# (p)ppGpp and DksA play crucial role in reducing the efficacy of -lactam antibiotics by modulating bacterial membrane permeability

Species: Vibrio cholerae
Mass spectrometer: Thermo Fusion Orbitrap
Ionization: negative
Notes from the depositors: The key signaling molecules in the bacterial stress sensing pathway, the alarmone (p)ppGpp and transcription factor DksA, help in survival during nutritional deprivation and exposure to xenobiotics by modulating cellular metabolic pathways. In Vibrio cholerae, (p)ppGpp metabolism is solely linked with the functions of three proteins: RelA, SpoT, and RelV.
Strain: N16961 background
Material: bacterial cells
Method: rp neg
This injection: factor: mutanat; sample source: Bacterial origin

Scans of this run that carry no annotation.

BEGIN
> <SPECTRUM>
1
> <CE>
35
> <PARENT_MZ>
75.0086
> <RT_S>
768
mz           rel_int
51.995       20
58.894       26
65.626       19
65.738       19
67.258       20
70.359       22
71.650       21
75.009       100
END

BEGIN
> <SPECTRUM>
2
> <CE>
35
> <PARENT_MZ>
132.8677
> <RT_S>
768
mz           rel_int
50.034       25
63.981       23
95.130       30
132.867      100
END

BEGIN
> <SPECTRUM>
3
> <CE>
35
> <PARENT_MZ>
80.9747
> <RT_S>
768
mz           rel_int
54.842       83
78.761       100
END

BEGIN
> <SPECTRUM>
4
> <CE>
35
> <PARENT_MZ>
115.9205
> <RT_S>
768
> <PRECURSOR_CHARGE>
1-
mz           rel_int
57.165       46
59.457       55
85.027       48
91.405       47
99.926       100
110.279      54
115.920      80
END

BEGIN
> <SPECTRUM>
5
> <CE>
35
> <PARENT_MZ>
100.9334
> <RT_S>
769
mz           rel_int
61.775       100
81.225       71
84.452       66
96.498       63
END

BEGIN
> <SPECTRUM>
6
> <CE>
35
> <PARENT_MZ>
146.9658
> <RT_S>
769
mz           rel_int
61.988       100
END

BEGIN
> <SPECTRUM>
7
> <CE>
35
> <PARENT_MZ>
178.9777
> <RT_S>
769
mz           rel_int
90.998       89
94.993       4
115.927      3
134.988      100
178.977      13
END

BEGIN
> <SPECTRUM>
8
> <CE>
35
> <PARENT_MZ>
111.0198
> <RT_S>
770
mz           rel_int
78.959       96
82.976       93
96.975       85
111.020      100
END

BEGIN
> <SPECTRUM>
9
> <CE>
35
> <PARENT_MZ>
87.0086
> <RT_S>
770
mz           rel_int
50.966       100
END

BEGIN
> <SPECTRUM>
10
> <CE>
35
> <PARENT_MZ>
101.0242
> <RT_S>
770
mz           rel_int
50.784       83
58.928       86
64.250       93
66.056       96
74.322       100
END

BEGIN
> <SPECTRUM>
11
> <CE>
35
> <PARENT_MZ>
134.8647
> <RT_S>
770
mz           rel_int
58.099       19
67.179       22
67.181       29
86.493       22
87.135       22
89.024       66
94.070       25
94.554       19
134.865      100
END

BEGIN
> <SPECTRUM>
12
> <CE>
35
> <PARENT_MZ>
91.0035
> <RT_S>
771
mz           rel_int
54.967       81
55.799       88
57.637       83
58.194       68
64.403       89
64.803       85
67.666       100
68.689       73
75.626       79
88.163       83
END

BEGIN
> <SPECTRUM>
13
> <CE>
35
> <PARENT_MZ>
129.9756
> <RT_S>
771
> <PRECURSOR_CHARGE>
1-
mz           rel_int
61.988       100
END

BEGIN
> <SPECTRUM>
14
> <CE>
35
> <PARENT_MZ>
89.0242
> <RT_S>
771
mz           rel_int
62.830       16
63.959       19
65.206       14
65.410       16
70.666       16
76.671       15
89.024       100
END

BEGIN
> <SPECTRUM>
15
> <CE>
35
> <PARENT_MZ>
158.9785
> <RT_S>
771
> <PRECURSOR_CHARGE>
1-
mz           rel_int
52.229       11
53.879       11
56.380       9
62.763       10
68.995       14
77.439       10
83.799       10
102.988      100
128.821      11
130.983      75
END

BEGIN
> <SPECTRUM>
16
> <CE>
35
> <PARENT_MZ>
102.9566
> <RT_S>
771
mz           rel_int
56.450       81
57.308       88
62.846       75
63.450       87
71.560       83
78.554       81
79.507       75
85.193       100
88.126       89
98.924       78
END

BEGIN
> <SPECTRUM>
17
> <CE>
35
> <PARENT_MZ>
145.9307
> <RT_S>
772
mz           rel_int
59.893       23
60.982       23
61.988       100
106.885      21
END

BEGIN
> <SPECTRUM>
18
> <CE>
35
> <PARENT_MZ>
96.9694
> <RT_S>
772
mz           rel_int
67.158       7
71.706       6
77.220       7
78.959       100
79.957       50
95.440       6
END

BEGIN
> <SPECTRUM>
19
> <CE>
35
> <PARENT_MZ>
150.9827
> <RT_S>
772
mz           rel_int
60.352       46
63.003       80
81.412       55
85.534       45
88.838       51
94.993       58
106.993      100
119.536      63
END

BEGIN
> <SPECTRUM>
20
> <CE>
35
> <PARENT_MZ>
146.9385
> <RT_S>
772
mz           rel_int
61.988       100
END

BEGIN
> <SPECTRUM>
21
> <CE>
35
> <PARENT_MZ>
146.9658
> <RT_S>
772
mz           rel_int
61.988       100
END

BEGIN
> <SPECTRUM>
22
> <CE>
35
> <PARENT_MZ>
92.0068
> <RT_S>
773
mz           rel_int
52.904       98
53.836       72
54.003       69
61.293       82
73.782       76
78.783       88
80.619       73
81.106       100
END

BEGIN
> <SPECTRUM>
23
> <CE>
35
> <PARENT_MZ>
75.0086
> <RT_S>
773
mz           rel_int
56.393       22
62.876       21
65.545       19
68.831       26
70.450       23
70.666       20
75.008       100
END

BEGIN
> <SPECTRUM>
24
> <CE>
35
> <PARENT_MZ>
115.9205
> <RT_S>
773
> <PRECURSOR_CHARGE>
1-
mz           rel_int
54.300       43
56.165       39
58.855       43
72.581       41
75.158       45
99.925       100
115.920      53
END

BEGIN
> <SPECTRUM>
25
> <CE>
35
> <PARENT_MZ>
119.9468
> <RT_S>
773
mz           rel_int
61.988       100
91.015       9
94.983       8
95.039       8
95.066       7
112.106      7
END

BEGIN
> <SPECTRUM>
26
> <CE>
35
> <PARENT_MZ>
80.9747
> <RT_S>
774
mz           rel_int
55.571       100
72.646       94
74.814       93
74.818       97
END

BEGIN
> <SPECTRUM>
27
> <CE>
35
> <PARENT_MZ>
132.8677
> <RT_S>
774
mz           rel_int
76.035       21
80.091       16
85.870       21
132.867      100
END

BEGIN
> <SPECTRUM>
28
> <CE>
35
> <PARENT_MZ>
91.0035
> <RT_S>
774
mz           rel_int
63.610       90
68.678       80
76.270       100
81.989       89
83.070       94
END

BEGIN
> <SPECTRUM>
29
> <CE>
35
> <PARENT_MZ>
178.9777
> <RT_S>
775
mz           rel_int
52.004       4
56.018       4
79.049       3
89.960       4
90.998       92
94.993       7
134.988      100
144.017      3
178.977      8
END

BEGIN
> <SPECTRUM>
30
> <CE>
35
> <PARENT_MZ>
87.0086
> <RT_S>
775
mz           rel_int
50.888       92
52.539       81
56.671       81
57.184       86
58.804       76
60.433       81
62.995       80
64.026       100
73.559       83
85.299       90
END

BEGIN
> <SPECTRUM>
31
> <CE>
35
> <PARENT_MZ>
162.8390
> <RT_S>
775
mz           rel_int
56.329       40
58.425       32
61.988       87
65.353       36
69.683       35
77.432       40
78.612       35
81.585       34
94.210       39
162.839      100
END

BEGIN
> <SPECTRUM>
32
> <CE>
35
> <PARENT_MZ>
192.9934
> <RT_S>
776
mz           rel_int
58.894       31
61.024       56
84.951       31
95.110       29
102.933      100
105.013      85
105.017      32
130.939      32
149.003      54
179.921      28
END

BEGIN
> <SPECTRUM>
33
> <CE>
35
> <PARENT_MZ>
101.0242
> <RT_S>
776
mz           rel_int
51.542       82
56.347       100
62.911       99
69.521       76
80.592       87
82.124       92
92.781       81
95.572       88
END

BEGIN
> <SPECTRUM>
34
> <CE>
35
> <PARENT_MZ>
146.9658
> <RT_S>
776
mz           rel_int
61.988       100
END

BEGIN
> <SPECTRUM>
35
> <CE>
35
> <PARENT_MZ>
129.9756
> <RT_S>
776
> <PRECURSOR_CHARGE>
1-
mz           rel_int
61.988       100
END

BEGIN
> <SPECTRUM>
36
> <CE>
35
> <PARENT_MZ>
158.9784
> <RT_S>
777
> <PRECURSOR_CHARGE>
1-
mz           rel_int
56.107       11
62.702       10
77.424       12
77.822       10
80.111       11
90.429       10
102.988      100
103.784      11
130.983      81
153.476      12
END

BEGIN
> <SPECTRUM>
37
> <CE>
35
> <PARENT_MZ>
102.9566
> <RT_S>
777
mz           rel_int
51.208       88
61.339       82
71.501       100
73.279       96
74.961       99
86.476       88
92.758       99
END

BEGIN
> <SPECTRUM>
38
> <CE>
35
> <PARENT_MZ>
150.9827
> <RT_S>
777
mz           rel_int
63.003       89
106.993      100
109.915      54
127.143      81
END

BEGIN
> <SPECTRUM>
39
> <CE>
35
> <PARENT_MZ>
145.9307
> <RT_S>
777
mz           rel_int
50.026       18
51.395       19
60.391       24
61.988       100
67.229       22
75.565       21
88.255       25
115.249      23
END

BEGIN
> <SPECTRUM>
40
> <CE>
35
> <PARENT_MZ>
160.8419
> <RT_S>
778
mz           rel_int
52.034       55
85.959       54
104.986      56
128.978      51
144.884      59
151.166      52
160.842      100
END

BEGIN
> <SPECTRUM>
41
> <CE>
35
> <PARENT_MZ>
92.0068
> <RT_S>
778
mz           rel_int
51.266       91
54.210       94
57.112       83
57.818       85
62.598       93
70.873       100
83.249       86
END

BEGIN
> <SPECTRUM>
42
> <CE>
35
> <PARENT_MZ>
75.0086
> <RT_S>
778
mz           rel_int
58.298       17
62.404       17
65.077       18
75.009       100
END

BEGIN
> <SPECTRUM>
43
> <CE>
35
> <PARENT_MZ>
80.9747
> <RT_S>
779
mz           rel_int
60.394       100
64.332       95
71.561       91
END

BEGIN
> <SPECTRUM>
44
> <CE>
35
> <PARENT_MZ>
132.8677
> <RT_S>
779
mz           rel_int
56.374       30
74.610       21
76.128       27
76.949       23
79.491       21
79.762       24
87.719       26
117.724      25
119.813      22
132.867      100
END

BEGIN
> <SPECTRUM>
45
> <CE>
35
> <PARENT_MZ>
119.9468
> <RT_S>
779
mz           rel_int
50.214       9
50.878       9
61.061       10
61.988       100
64.203       10
89.913       10
111.606      9
END

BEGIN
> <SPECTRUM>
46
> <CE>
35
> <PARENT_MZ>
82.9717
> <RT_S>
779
mz           rel_int
56.932       87
62.353       100
62.858       93
74.040       91
END

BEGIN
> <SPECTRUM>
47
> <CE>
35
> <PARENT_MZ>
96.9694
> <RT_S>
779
mz           rel_int
57.011       6
78.959       100
79.957       52
END

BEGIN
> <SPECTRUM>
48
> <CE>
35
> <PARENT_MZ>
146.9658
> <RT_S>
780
mz           rel_int
61.988       100
END

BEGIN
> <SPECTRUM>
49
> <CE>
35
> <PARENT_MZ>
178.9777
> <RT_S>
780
mz           rel_int
76.884       4
80.000       3
82.887       3
90.998       98
94.993       7
106.876      3
134.988      100
178.977      14
END

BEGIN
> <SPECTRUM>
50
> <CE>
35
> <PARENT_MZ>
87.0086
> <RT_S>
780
mz           rel_int
53.582       81
59.927       100
74.759       94
76.099       87
78.524       96
END

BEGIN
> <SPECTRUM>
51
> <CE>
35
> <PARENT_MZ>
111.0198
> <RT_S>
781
mz           rel_int
50.034       77
62.061       64
78.959       100
89.115       72
95.046       74
END

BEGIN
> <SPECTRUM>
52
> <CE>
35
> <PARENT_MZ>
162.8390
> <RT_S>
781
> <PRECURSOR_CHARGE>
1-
mz           rel_int
56.076       25
56.900       27
148.855      26
155.027      40
162.839      100
END

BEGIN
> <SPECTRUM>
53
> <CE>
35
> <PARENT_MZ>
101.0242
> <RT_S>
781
mz           rel_int
55.585       88
57.034       99
67.167       100
END

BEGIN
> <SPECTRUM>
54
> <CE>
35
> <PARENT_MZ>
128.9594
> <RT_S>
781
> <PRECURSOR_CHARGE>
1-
mz           rel_int
63.131       100
END

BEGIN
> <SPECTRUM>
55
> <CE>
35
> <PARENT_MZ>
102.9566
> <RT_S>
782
mz           rel_int
50.999       80
56.010       93
57.034       100
61.039       100
78.105       84
93.977       79
END

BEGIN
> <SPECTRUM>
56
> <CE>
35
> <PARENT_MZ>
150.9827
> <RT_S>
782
mz           rel_int
63.003       70
64.965       35
75.086       35
94.993       32
100.041      30
106.993      100
130.907      39
146.908      32
END

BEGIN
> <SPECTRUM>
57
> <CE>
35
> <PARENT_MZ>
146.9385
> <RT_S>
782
mz           rel_int
61.988       100
END

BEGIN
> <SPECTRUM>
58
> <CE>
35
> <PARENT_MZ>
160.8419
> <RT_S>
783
mz           rel_int
74.909       40
80.106       46
93.081       46
104.986      50
149.003      44
160.842      100
END

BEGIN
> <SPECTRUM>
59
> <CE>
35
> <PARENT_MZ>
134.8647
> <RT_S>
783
mz           rel_int
67.184       31
72.338       26
79.618       23
89.024       66
89.729       23
101.515      29
113.447      28
119.458      27
123.992      27
134.865      100
END

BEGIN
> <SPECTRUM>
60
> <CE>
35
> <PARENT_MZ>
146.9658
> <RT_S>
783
mz           rel_int
61.988       100
END

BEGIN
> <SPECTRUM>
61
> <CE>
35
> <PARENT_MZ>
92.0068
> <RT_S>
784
mz           rel_int
51.954       98
52.805       100
56.486       99
72.124       100
81.015       87
89.447       96
END

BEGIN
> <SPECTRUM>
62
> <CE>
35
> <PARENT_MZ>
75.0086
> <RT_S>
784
mz           rel_int
55.731       17
56.273       16
67.135       16
75.009       100
END

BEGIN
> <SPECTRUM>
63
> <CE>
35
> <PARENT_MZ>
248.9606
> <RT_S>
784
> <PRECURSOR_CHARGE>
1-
mz           rel_int
61.001       7
92.920       12
112.985      100
129.013      8
136.909      9
156.110      8
230.798      9
END

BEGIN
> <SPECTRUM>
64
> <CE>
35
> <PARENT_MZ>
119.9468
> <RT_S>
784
mz           rel_int
58.487       9
61.732       8
61.988       100
76.032       9
78.430       9
80.524       9
83.128       9
100.305      9
END

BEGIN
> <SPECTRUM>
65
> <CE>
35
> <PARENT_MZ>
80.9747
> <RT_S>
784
mz           rel_int
51.499       67
53.218       88
55.294       79
58.916       100
61.977       89
78.242       99
END

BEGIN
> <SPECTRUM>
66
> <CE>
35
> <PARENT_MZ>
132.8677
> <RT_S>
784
mz           rel_int
87.915       24
97.898       27
109.986      27
132.867      100
END

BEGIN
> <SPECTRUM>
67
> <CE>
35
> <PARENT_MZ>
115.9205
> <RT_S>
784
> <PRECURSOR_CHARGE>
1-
mz           rel_int
62.109       69
67.506       76
108.973      82
115.920      100
END

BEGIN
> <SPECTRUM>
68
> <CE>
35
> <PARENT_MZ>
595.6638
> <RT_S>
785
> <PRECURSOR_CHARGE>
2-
mz           rel_int
56.289       17
78.959       34
149.980      18
149.986      25
150.007      21
158.925      25
272.957      27
402.994      29
422.860      23
595.662      100
END

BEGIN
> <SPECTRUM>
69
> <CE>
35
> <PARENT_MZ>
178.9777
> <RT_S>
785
mz           rel_int
59.943       3
69.887       3
90.998       89
94.992       8
134.988      100
178.977      10
END

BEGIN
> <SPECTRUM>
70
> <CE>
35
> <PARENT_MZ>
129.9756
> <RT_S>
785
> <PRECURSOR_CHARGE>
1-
mz           rel_int
61.988       100
END

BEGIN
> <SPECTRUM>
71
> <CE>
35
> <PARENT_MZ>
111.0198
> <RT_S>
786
mz           rel_int
54.146       58
66.336       54
67.225       52
77.444       51
78.959       100
92.002       59
END

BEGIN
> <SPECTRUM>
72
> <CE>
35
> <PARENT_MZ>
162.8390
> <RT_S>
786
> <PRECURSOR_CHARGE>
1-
mz           rel_int
61.988       100
68.469       46
76.416       42
100.462      43
108.491      46
126.385      49
143.713      51
162.839      90
END

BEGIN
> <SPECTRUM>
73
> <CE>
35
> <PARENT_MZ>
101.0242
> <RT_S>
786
mz           rel_int
51.529       100
69.696       86
89.838       79
93.484       97
END

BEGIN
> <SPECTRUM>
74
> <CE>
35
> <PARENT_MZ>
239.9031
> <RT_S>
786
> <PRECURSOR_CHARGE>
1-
mz           rel_int
64.732       100
69.060       99
70.797       85
79.510       97
142.820      88
159.287      91
162.433      87
175.147      95
184.514      86
218.435      93
END

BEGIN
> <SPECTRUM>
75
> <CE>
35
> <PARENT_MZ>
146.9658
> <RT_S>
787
mz           rel_int
61.988       100
END

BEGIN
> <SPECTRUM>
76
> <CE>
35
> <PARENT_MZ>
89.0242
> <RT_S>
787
mz           rel_int
65.243       13
89.024       100
END

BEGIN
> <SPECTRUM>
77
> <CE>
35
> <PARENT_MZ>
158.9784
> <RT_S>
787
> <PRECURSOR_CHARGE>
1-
mz           rel_int
68.995       18
74.911       12
102.988      100
130.983      68
END

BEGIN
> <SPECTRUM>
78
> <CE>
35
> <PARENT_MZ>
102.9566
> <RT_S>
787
mz           rel_int
55.595       87
70.163       100
73.713       90
75.751       82
79.483       92
83.627       88
93.139       91
94.830       88
96.165       84
END

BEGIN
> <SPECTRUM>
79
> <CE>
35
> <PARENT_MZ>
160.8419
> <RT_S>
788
mz           rel_int
54.920       39
72.941       31
104.986      76
160.842      100
END

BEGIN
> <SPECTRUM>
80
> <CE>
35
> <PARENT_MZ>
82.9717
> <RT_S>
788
mz           rel_int
56.222       100
57.651       78
72.860       80
75.004       82
END

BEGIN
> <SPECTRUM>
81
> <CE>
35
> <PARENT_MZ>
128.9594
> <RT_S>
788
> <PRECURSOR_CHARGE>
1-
mz           rel_int
50.398       100
57.868       91
64.088       88
71.350       91
95.799       82
97.430       95
103.054      79
118.205      78
END

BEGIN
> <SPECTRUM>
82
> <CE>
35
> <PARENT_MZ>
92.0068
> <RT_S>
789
mz           rel_int
57.731       91
61.230       100
63.448       84
77.821       94
78.852       86
87.064       97
END

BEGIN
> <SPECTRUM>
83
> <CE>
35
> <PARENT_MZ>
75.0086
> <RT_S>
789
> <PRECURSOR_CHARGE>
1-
mz           rel_int
56.320       14
69.465       13
75.009       100
END

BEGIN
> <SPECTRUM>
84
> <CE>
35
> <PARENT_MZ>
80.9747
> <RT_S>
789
mz           rel_int
59.671       97
62.296       85
62.798       81
64.235       100
66.293       92
74.947       79
79.219       77
END

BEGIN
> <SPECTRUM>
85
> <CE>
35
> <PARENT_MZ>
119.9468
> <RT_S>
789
mz           rel_int
56.458       9
61.988       100
66.836       8
72.109       9
77.463       10
97.698       8
104.747      9
117.434      8
END

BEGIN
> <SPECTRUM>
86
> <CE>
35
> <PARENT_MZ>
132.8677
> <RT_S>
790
mz           rel_int
50.015       42
51.981       40
52.071       42
57.971       33
66.952       39
77.972       34
132.868      100
END

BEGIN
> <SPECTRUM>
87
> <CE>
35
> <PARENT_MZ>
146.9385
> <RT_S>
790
mz           rel_int
61.988       100
END

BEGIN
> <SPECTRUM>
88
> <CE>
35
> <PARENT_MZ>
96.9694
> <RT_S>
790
mz           rel_int
51.979       6
78.959       100
79.957       63
END

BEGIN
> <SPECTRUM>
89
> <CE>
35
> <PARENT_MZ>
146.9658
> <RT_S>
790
mz           rel_int
61.988       100
END

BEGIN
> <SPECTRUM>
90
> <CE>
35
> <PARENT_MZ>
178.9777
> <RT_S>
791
mz           rel_int
61.093       3
90.998       100
94.993       5
134.988      88
178.977      8
END

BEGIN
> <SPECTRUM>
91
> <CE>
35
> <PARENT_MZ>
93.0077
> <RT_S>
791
mz           rel_int
51.837       100
70.093       77
71.599       75
79.491       87
END

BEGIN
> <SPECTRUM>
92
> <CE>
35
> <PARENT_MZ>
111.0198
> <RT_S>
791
mz           rel_int
61.471       49
61.498       65
66.562       48
70.285       46
71.366       50
78.959       100
82.445       45
86.258       61
END

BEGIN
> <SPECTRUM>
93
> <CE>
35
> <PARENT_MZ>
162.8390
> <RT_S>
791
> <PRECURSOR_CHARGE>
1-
mz           rel_int
50.925       30
61.988       73
69.067       40
81.944       35
162.839      100
END

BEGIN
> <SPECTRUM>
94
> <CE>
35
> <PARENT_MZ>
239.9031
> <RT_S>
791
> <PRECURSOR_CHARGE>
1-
mz           rel_int
59.547       91
59.643       94
60.987       92
61.131       85
61.254       82
61.503       87
87.760       83
133.912      84
188.248      84
210.836      100
END

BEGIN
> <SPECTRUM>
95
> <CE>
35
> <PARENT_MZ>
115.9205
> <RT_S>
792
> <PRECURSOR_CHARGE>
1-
mz           rel_int
51.090       42
53.467       50
53.550       45
56.367       50
56.521       53
59.406       48
67.000       45
97.863       48
99.925       100
END

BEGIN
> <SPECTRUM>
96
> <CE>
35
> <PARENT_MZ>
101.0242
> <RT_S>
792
mz           rel_int
51.114       87
65.302       77
69.755       75
69.915       80
76.183       84
85.602       100
97.410       76
END

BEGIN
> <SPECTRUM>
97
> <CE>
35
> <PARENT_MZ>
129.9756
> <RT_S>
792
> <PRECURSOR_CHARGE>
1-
mz           rel_int
61.988       100
END

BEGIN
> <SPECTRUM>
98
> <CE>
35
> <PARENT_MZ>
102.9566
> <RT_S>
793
mz           rel_int
57.397       100
81.025       84
94.748       100
END

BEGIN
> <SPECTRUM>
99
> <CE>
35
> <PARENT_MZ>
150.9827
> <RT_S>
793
mz           rel_int
51.924       52
63.003       100
87.988       60
94.993       99
106.993      86
END

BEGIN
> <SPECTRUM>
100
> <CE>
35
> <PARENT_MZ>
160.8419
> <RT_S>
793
mz           rel_int
52.002       26
57.025       29
104.986      31
132.980      51
160.842      100
END
